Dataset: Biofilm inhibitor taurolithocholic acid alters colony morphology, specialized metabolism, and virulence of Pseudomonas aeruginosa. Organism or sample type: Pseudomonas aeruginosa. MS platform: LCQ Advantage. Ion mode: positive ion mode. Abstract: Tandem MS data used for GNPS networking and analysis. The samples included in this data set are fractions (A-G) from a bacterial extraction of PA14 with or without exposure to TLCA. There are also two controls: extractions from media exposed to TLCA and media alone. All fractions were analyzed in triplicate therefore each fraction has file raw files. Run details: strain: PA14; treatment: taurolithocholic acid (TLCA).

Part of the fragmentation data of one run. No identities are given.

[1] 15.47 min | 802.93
Peak m/z|norm. int.
314.82|15
413.33|16
489.40|15
541.76|41
655.17|100
689.15|13
689.75|32
769.00|16
769.80|33
771.83|13

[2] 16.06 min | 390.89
Peak m/z|norm. int.
112.73|4
148.98|100
166.09|5
166.76|57
260.31|20
278.72|62

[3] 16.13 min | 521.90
Peak m/z|norm. int.
170.82|5
188.59|7
340.67|14
358.74|100
504.66|17

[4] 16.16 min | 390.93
Peak m/z|norm. int.
149.01|100
166.73|45
260.45|11
278.72|63

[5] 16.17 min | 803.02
Peak m/z|norm. int.
345.82|25
428.08|42
444.30|23
452.51|100
542.71|36
569.61|36
608.10|53
688.73|44
703.31|58
769.90|93

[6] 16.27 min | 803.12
Peak m/z|norm. int.
329.85|19
412.76|100
472.04|17
557.17|28
608.28|28
633.28|44
649.57|13
654.29|32
688.62|18
758.68|31

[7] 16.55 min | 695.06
Peak m/z|norm. int.
248.71|55
465.19|59
471.85|52
475.01|28
498.90|34
504.42|56
525.01|100
561.17|52
603.99|36
695.15|71

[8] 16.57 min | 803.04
Peak m/z|norm. int.
309.10|69
436.23|44
444.54|40
528.19|36
604.11|41
629.19|79
675.72|39
687.63|39
692.79|100
785.34|63

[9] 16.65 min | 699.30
Peak m/z|norm. int.
314.83|7
407.11|27
503.12|77
553.21|100
570.51|4
699.25|82

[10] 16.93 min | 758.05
Peak m/z|norm. int.
266.80|19
280.88|22
282.55|10
298.51|100
312.59|19
344.47|10
358.34|47
414.87|9
428.81|31
502.75|32

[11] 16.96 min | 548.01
Peak m/z|norm. int.
188.68|13
196.60|8
366.82|4
384.67|100
530.43|12

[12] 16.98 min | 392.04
Peak m/z|norm. int.
148.97|100
150.06|4
166.73|57
259.70|5
260.55|16
278.75|68

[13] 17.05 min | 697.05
Peak m/z|norm. int.
226.81|29
294.93|35
296.22|22
345.82|100
545.77|31
565.66|31
648.48|50
651.26|52
663.15|45
697.21|56

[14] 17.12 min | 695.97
Peak m/z|norm. int.
318.40|37
472.18|70
499.32|22
549.13|100
589.23|34
679.01|14

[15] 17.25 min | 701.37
Peak m/z|norm. int.
314.93|4
409.12|26
503.09|48
531.13|18
555.22|96
586.60|5
701.28|100

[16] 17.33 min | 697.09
Peak m/z|norm. int.
268.13|42
308.14|30
320.84|100
357.84|58
524.14|79
559.55|17
572.89|15
624.96|65
627.27|40
651.76|17

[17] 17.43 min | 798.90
Peak m/z|norm. int.
322.75|7
364.83|39
381.45|28
397.21|28
530.22|25
566.19|26
600.89|24
699.78|24
734.40|64
766.84|100

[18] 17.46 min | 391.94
Peak m/z|norm. int.
149.00|100
166.72|58
180.75|4
260.55|19
278.74|75
279.81|5

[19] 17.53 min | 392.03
Peak m/z|norm. int.
148.98|100
166.74|44
260.51|17
278.74|73

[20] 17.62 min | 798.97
Peak m/z|norm. int.
318.21|100
506.44|79
560.78|30
600.08|25
607.18|47
640.16|47
682.47|95
725.41|35
763.06|26
793.91|57

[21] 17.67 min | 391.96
Peak m/z|norm. int.
148.96|100
163.02|5
166.75|51
260.56|11
278.72|62
279.69|5

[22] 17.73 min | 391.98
Peak m/z|norm. int.
148.99|100
166.77|39
260.45|17
278.71|52

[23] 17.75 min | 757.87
Peak m/z|norm. int.
266.92|11
280.88|11
297.09|12
298.53|100
312.58|25
358.53|20
414.79|22
428.76|27
502.83|41
578.08|15

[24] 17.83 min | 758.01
Peak m/z|norm. int.
266.79|9
280.91|15
282.57|11
298.46|100
312.67|15
357.76|12
358.62|27
414.85|20
428.73|45
502.78|38

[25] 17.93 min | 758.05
Peak m/z|norm. int.
266.84|14
280.73|16
282.69|12
296.32|10
298.46|100
312.52|10
358.50|32
414.76|9
428.80|21
502.69|27

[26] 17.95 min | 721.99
Peak m/z|norm. int.
286.16|73
480.73|15
497.02|14
595.69|38
606.42|11
632.96|100
702.82|18
722.35|14

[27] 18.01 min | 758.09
Peak m/z|norm. int.
280.97|25
297.41|15
298.59|100
312.61|22
344.34|15
354.78|12
358.43|45
414.82|19
428.75|33
502.70|64

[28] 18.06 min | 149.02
Peak m/z|norm. int.
104.95|5
113.69|6
114.82|7
116.64|100
117.76|5
130.03|15
130.90|4
134.59|31
149.25|22

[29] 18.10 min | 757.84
Peak m/z|norm. int.
281.14|20
282.65|18
298.53|100
312.53|13
358.51|73
372.61|18
414.74|25
428.84|43
502.73|56
758.03|30

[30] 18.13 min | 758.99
Peak m/z|norm. int.
266.81|8
280.94|23
282.44|11
296.67|8
298.57|100
312.50|19
358.55|34
414.82|11
428.79|29
502.68|45

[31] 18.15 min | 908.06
Peak m/z|norm. int.
298.36|15
354.87|25
356.87|16
358.50|65
359.52|24
360.43|24
428.20|15
428.85|100
429.82|77
430.80|33

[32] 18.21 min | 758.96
Peak m/z|norm. int.
266.87|22
280.93|31
282.43|15
297.91|13
298.54|100
312.58|17
358.45|40
414.93|25
428.74|31
502.71|52

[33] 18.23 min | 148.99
Peak m/z|norm. int.
115.68|10
116.64|100
120.66|16
130.03|8
134.43|34
148.94|4

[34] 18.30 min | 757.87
Peak m/z|norm. int.
280.75|24
282.52|13
296.74|14
298.56|100
312.59|13
344.60|19
354.89|14
358.52|14
428.81|32
502.78|25

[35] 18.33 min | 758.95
Peak m/z|norm. int.
280.97|18
282.53|10
298.52|100
312.62|11
354.84|14
358.50|31
414.75|12
428.83|40
502.74|50
503.76|8

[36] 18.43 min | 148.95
Peak m/z|norm. int.
102.57|4
104.96|11
106.69|10
115.68|8
116.58|100
129.85|13
134.44|18

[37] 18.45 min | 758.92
Peak m/z|norm. int.
281.00|17
282.60|15
297.86|8
298.53|100
312.65|14
344.46|8
358.49|37
414.89|10
428.83|27
502.77|35

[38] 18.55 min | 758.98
Peak m/z|norm. int.
280.93|29
282.25|12
298.56|100
312.52|18
344.61|15
358.56|34
359.39|9
414.80|11
428.83|43
502.84|36

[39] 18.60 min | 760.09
Peak m/z|norm. int.
281.03|27
297.82|20
298.59|100
299.56|70
358.38|30
359.49|23
428.80|34
429.75|19
502.85|24
503.83|55

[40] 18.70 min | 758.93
Peak m/z|norm. int.
266.91|13
280.90|32
282.69|13
298.53|100
312.58|17
354.86|14
358.47|37
414.84|16
428.71|43
502.74|48

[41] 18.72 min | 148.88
Peak m/z|norm. int.
116.53|100
119.87|23
129.81|6
134.54|32
138.49|10
148.88|12

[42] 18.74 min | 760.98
Peak m/z|norm. int.
280.89|48
282.96|35
298.40|100
299.71|88
300.67|64
360.49|36
428.81|33
430.76|61
503.80|41
504.81|36

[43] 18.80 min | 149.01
Peak m/z|norm. int.
84.67|9
101.72|10
116.55|100
117.65|5
129.81|5
134.33|8
149.01|17

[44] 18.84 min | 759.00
Peak m/z|norm. int.
266.80|16
280.96|29
282.80|9
298.58|100
312.65|27
354.85|11
358.48|60
414.76|11
428.91|41
502.78|74

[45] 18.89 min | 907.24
Peak m/z|norm. int.
298.56|9
325.18|6
354.84|31
355.86|11
358.47|50
359.41|25
372.58|8
428.79|100
429.85|19
502.83|10

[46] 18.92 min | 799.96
Peak m/z|norm. int.
285.28|14
360.60|22
437.29|28
460.02|17
686.65|21
710.08|16
736.61|28
769.61|36
771.72|17
783.68|100

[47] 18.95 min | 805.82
Peak m/z|norm. int.
313.35|13
378.92|20
412.95|40
414.03|100
415.04|57
485.08|12
676.79|14
685.58|21
759.23|30
805.73|15

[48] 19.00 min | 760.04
Peak m/z|norm. int.
281.02|33
282.10|18
298.54|100
299.54|55
358.40|20
359.57|21
429.86|39
502.83|24
503.79|51
504.78|19

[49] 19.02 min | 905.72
Peak m/z|norm. int.
325.17|18
354.80|46
358.26|42
428.82|100
482.51|13
549.07|11
578.10|12
833.30|14
855.93|12
859.20|15

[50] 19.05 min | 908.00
Peak m/z|norm. int.
354.88|29
355.75|18
356.72|17
358.46|67
359.51|32
372.52|18
373.63|10
428.85|100
429.87|40
430.81|19

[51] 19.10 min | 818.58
Peak m/z|norm. int.
281.01|95
298.02|32
504.74|60
548.87|88
562.61|79
636.48|80
669.94|91
720.17|81
762.27|32
772.06|100

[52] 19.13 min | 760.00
Peak m/z|norm. int.
282.21|22
298.45|100
299.62|39
312.48|17
358.58|23
359.51|22
428.81|25
429.80|29
502.80|18
503.80|45

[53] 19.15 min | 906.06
Peak m/z|norm. int.
298.41|18
324.96|12
342.02|11
354.84|59
356.55|19
357.93|33
358.60|54
428.28|16
428.88|100
904.42|11

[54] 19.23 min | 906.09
Peak m/z|norm. int.
284.86|10
298.65|8
325.22|7
340.82|7
354.82|44
358.50|66
372.45|15
428.78|100
502.61|11
744.14|7

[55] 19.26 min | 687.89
Peak m/z|norm. int.
207.24|32
285.37|58
302.62|32
360.41|30
375.68|42
429.66|100
430.85|53
431.96|63
432.73|38
686.36|58

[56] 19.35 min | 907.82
Peak m/z|norm. int.
298.58|17
325.13|22
341.07|15
354.89|47
355.82|29
358.54|70
359.51|33
428.81|100
429.83|90
430.88|17

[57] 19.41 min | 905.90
Peak m/z|norm. int.
266.66|11
298.34|8
325.07|22
354.82|34
358.45|56
372.15|11
386.36|15
415.04|8
428.87|100
502.54|13

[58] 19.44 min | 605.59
Peak m/z|norm. int.
314.21|24
369.67|23
410.18|18
425.78|80
464.54|13
482.94|26
493.23|87
549.25|100
595.06|87
595.96|14

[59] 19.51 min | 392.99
Peak m/z|norm. int.
149.08|100
150.07|37
166.14|6
166.80|35
167.74|26
260.58|8
261.49|15
278.65|26
279.76|54
280.69|8

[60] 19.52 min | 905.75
Peak m/z|norm. int.
267.06|21
298.38|28
344.63|26
354.82|45
358.46|58
372.68|18
386.40|28
428.80|100
460.46|14
545.62|14

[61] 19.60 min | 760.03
Peak m/z|norm. int.
266.80|16
282.04|25
298.63|100
299.67|29
312.60|27
358.22|22
359.62|17
429.81|24
502.81|24
503.71|49

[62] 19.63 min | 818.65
Peak m/z|norm. int.
441.15|63
459.14|87
505.24|76
551.77|72
623.13|85
672.26|75
697.45|75
771.76|98
777.24|100
781.83|74

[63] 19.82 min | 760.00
Peak m/z|norm. int.
280.92|23
281.92|17
282.92|15
298.60|100
299.56|46
312.57|16
358.65|31
428.82|24
502.73|23
503.78|53

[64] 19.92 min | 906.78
Peak m/z|norm. int.
267.07|5
284.76|13
298.50|7
325.10|10
341.01|7
354.83|41
358.39|43
372.66|8
428.82|100
429.83|8

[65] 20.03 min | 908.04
Peak m/z|norm. int.
298.64|16
341.82|13
354.82|37
355.76|38
356.93|18
358.52|53
359.57|25
428.82|100
429.80|75
430.92|29

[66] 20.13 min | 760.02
Peak m/z|norm. int.
266.89|15
281.97|15
297.86|21
298.66|100
299.57|68
312.43|26
358.69|40
428.81|22
429.74|24
503.83|55

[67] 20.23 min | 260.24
Peak m/z|norm. int.
174.97|1
187.10|1
200.64|1
228.09|1
260.18|100

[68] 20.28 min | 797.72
Peak m/z|norm. int.
541.23|13
612.76|99
685.17|39
709.07|40
750.79|43
766.33|100

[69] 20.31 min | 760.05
Peak m/z|norm. int.
280.93|26
298.49|100
299.59|30
358.66|34
359.55|19
428.83|36
429.76|23
461.33|16
502.90|28
503.78|46

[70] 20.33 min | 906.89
Peak m/z|norm. int.
284.70|8
298.79|11
324.91|10
340.91|6
354.79|34
356.00|10
358.52|56
372.68|16
428.82|100
429.79|26

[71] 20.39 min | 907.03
Peak m/z|norm. int.
325.11|8
340.87|8
342.32|10
354.85|31
355.81|10
358.08|24
358.73|47
372.63|8
428.80|100
429.87|35

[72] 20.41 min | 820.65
Peak m/z|norm. int.
432.74|12
508.30|17
674.23|66
685.74|14
688.51|51
691.40|8
719.96|8
735.52|10
760.53|40
777.24|100

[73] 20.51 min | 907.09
Peak m/z|norm. int.
284.75|11
298.45|16
324.99|14
342.39|14
354.86|37
358.50|51
359.56|10
372.50|15
428.79|100
429.77|19

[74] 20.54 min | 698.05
Peak m/z|norm. int.
238.49|23
294.66|23
306.19|49
354.59|64
368.84|20
398.30|63
566.36|51
577.42|38
614.61|35
616.60|100

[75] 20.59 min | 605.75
Peak m/z|norm. int.
313.31|25
369.85|40
418.11|25
424.84|24
425.55|31
482.83|22
492.96|69
549.33|100
594.86|48
596.06|26

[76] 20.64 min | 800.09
Peak m/z|norm. int.
530.24|35
556.08|53
565.08|34
604.06|38
615.56|76
617.04|64
728.18|31
777.06|38
781.46|100
782.06|64

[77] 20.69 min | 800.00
Peak m/z|norm. int.
339.26|74
513.17|28
611.11|32
654.82|36
664.16|51
682.34|96
727.50|39
763.36|100
781.07|16

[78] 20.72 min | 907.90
Peak m/z|norm. int.
325.13|12
326.07|10
354.84|24
355.84|24
358.46|34
359.50|47
372.70|14
428.82|100
429.90|70
430.81|15

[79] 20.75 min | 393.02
Peak m/z|norm. int.
148.99|100
149.99|47
166.67|39
167.76|27
180.81|7
260.86|14
261.60|11
278.82|55
279.78|79
280.79|15

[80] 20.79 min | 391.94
Peak m/z|norm. int.
148.97|100
166.72|57
260.27|14
278.71|64

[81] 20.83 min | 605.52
Peak m/z|norm. int.
369.93|17
410.03|10
425.66|41
483.09|22
492.97|38
493.63|13
513.95|13
549.27|60
594.97|100
596.02|12

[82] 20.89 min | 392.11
Peak m/z|norm. int.
148.97|100
166.77|48
260.37|21
277.90|4
278.73|71

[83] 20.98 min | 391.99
Peak m/z|norm. int.
148.98|100
166.77|42
259.87|5
260.52|15
278.73|62

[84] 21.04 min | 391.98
Peak m/z|norm. int.
112.68|6
149.01|100
166.76|46
260.44|21
277.80|5
278.70|87

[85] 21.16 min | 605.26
Peak m/z|norm. int.
250.45|6
362.50|16
369.85|13
424.95|9
425.66|37
436.94|8
482.85|17
493.03|38
549.11|38
595.01|100

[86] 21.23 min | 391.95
Peak m/z|norm. int.
112.43|4
149.01|100
166.74|65
180.73|4
260.33|18
278.16|6
278.78|67

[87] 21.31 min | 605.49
Peak m/z|norm. int.
313.90|8
369.57|13
370.37|7
410.07|5
418.12|6
425.81|23
482.91|20
493.12|45
549.20|34
595.08|100

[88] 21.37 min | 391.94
Peak m/z|norm. int.
112.63|4
149.00|100
166.76|44
260.32|21
278.75|56

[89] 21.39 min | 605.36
Peak m/z|norm. int.
306.09|9
313.88|9
369.64|15
418.33|8
425.74|34
463.88|9
482.99|20
493.01|61
549.18|68
595.06|100

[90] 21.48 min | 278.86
Peak m/z|norm. int.
149.06|67
162.53|12
166.07|8
166.71|100
178.44|6
204.68|7

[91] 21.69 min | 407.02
Peak m/z|norm. int.
148.85|88
166.60|41
261.50|21
274.42|19
278.43|100
286.69|43
350.50|15
371.10|74
388.73|18
406.84|27

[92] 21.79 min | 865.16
Peak m/z|norm. int.
334.89|28
348.08|21
365.12|15
471.92|24
474.93|90
476.16|17
489.24|28
491.17|17
492.11|70
506.18|100

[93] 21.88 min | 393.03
Peak m/z|norm. int.
149.00|100
150.00|61
150.95|6
166.77|49
167.84|20
180.85|10
260.42|8
261.48|19
278.66|40
279.77|56

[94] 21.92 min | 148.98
Peak m/z|norm. int.
72.66|7
116.51|100
121.47|11
129.63|15
134.53|5
146.97|10
148.85|34

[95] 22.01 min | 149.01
Peak m/z|norm. int.
101.85|12
102.71|6
104.70|13
115.36|13
116.68|100
119.84|6
121.17|14
130.01|46
134.53|30
148.76|60

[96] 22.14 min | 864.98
Peak m/z|norm. int.
334.38|12
352.38|67
397.12|13
475.02|100
485.46|31
505.84|27
522.11|23
523.04|12
702.70|50
845.37|35

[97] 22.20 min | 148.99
Peak m/z|norm. int.
101.54|18
116.42|100
134.60|35
149.04|16

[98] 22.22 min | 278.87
Peak m/z|norm. int.
148.84|99
162.89|22
166.71|100
246.72|6

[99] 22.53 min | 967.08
Peak m/z|norm. int.
342.27|5
466.10|100
467.05|7
482.21|4
616.40|12
618.20|4
636.30|6
895.01|12
948.38|7
965.52|19

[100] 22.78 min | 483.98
Peak m/z|norm. int.
282.82|18
284.89|12
334.81|47
376.68|30
389.31|22
425.53|100
444.34|36
452.39|13
466.08|51
481.60|24

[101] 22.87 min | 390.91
Peak m/z|norm. int.
112.52|5
148.98|100
162.99|7
166.11|4
166.78|51
180.63|5
260.40|13
278.73|58

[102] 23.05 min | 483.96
Peak m/z|norm. int.
257.97|8
306.13|14
343.29|6
402.65|6
435.28|5
451.45|5
466.19|100
467.05|12

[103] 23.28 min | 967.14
Peak m/z|norm. int.
323.15|9
463.20|8
465.60|11
466.24|100
483.99|16
574.87|14
627.56|7
771.20|13
862.94|7
965.58|9

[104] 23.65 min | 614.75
Peak m/z|norm. int.
336.26|100
354.01|45
357.96|24
415.18|46
467.10|35
490.66|22
502.24|56
528.40|83
568.83|55
596.23|86

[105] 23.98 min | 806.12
Peak m/z|norm. int.
362.80|5
413.05|61
414.05|100
415.02|33
443.90|11
594.98|4
647.24|5
677.84|8
688.79|6
759.18|24

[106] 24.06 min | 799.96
Peak m/z|norm. int.
500.20|76
591.36|29
722.96|22
740.23|13
743.11|100
780.82|15
783.90|17
798.29|27

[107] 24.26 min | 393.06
Peak m/z|norm. int.
149.00|100
150.00|66
166.71|54
167.68|31
180.77|7
260.51|13
261.56|23
278.77|21
279.74|76
280.86|6

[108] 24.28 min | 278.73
Peak m/z|norm. int.
112.63|11
149.02|31
166.77|100
205.61|6
220.68|9
222.65|16
233.74|12
259.85|19
263.53|6

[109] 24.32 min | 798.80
Peak m/z|norm. int.
459.34|8
575.86|64
590.62|63
604.91|20
694.06|55
764.50|100

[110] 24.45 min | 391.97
Peak m/z|norm. int.
148.96|100
166.75|54
259.87|4
260.52|13
278.74|60

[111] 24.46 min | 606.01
Peak m/z|norm. int.
306.75|12
369.67|17
425.63|25
437.04|11
483.01|25
493.08|76
493.70|19
549.42|60
595.01|100
595.93|36

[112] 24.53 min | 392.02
Peak m/z|norm. int.
112.42|5
148.94|100
149.75|5
162.93|5
166.72|53
259.48|5
260.45|17
278.72|82

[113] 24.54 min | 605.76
Peak m/z|norm. int.
305.06|9
362.72|10
369.46|12
410.01|13
425.60|35
482.71|17
493.22|51
549.32|100
595.05|73
596.06|21

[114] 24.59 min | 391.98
Peak m/z|norm. int.
149.01|100
166.77|45
180.67|5
259.08|4
260.30|14
278.71|71
279.61|6

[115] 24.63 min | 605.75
Peak m/z|norm. int.
362.27|9
369.40|9
370.14|11
425.64|27
437.08|11
482.82|11
493.23|49
549.17|64
549.81|13
595.03|100

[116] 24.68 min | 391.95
Peak m/z|norm. int.
148.97|100
149.76|5
162.78|4
166.76|60
180.73|5
260.45|24
278.73|75

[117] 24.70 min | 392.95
Peak m/z|norm. int.
149.01|100
149.96|56
150.91|5
166.74|47
167.67|29
168.83|5
260.66|12
261.74|15
278.78|39
279.78|58

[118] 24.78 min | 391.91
Peak m/z|norm. int.
148.99|100
166.72|46
180.66|7
260.45|16
278.75|57
